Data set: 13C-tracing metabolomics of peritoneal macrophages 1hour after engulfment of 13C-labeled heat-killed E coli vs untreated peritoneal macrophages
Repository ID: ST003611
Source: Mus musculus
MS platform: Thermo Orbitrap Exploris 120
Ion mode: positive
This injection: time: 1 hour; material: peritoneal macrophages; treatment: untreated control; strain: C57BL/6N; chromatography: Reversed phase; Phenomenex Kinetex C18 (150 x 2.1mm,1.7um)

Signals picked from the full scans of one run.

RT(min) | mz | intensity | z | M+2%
2.44 | 70.065 | 1.3e5 | - | -
2.44 | 167.093 | 8.7e4 | - | -
2.44 | 704.560 | 8.4e4 | - | -
2.44 | 754.566 | 6.9e4 | - | -
2.44 | 175.098 | 6.4e4 | - | -
2.44 | 117.066 | 6.2e4 | - | -
2.44 | 740.047 | 5.9e4 | - | -
2.44 | 299.258 | 1.9e5 | - | -
2.44 | 764.523 | 1.2e5 | 1 | -
2.45 | 551.894 | 1.1e6 | 2 | -
2.45 | 678.479 | 5.8e5 | 1 | 10
2.45 | 554.371 | 4.7e5 | 2 | -
2.45 | 683.435 | 3.4e5 | 1 | 17
2.45 | 717.455 | 9.4e4 | - | -
2.45 | 403.233 | 8.6e5 | 1 | -
2.45 | 549.416 | 7.2e5 | 2 | -
2.45 | 467.102 | 5.0e5 | - | -
2.45 | 448.291 | 1.2e5 | - | -
2.45 | 399.272 | 1.2e5 | - | -
2.45 | 371.101 | 7.9e4 | - | -
2.45 | 816.703 | 6.5e4 | - | -
2.45 | 391.333 | 5.8e4 | - | -
2.46 | 768.554 | 6.7e5 | - | -
2.46 | 634.453 | 6.7e5 | 1 | -
2.46 | 726.561 | 4.8e5 | - | -
2.46 | 639.408 | 4.6e5 | 1 | -
2.46 | 399.358 | 2.5e5 | 1 | -
2.46 | 836.670 | 1.3e5 | 1 | -
2.46 | 355.246 | 1.2e5 | - | -
2.46 | 446.120 | 7.2e4 | - | -
2.46 | 540.903 | 6.9e4 | - | -
2.46 | 762.505 | 6.8e4 | - | -
2.46 | 342.278 | 6.2e4 | - | -
2.46 | 590.427 | 8.0e5 | 1 | 7
2.46 | 595.382 | 5.2e5 | 1 | -
2.46 | 226.951 | 2.6e5 | - | -
2.46 | 754.573 | 9.3e4 | - | -
2.46 | 421.340 | 8.9e4 | - | -
2.46 | 763.603 | 7.9e4 | - | -
2.46 | 361.271 | 6.3e4 | - | -
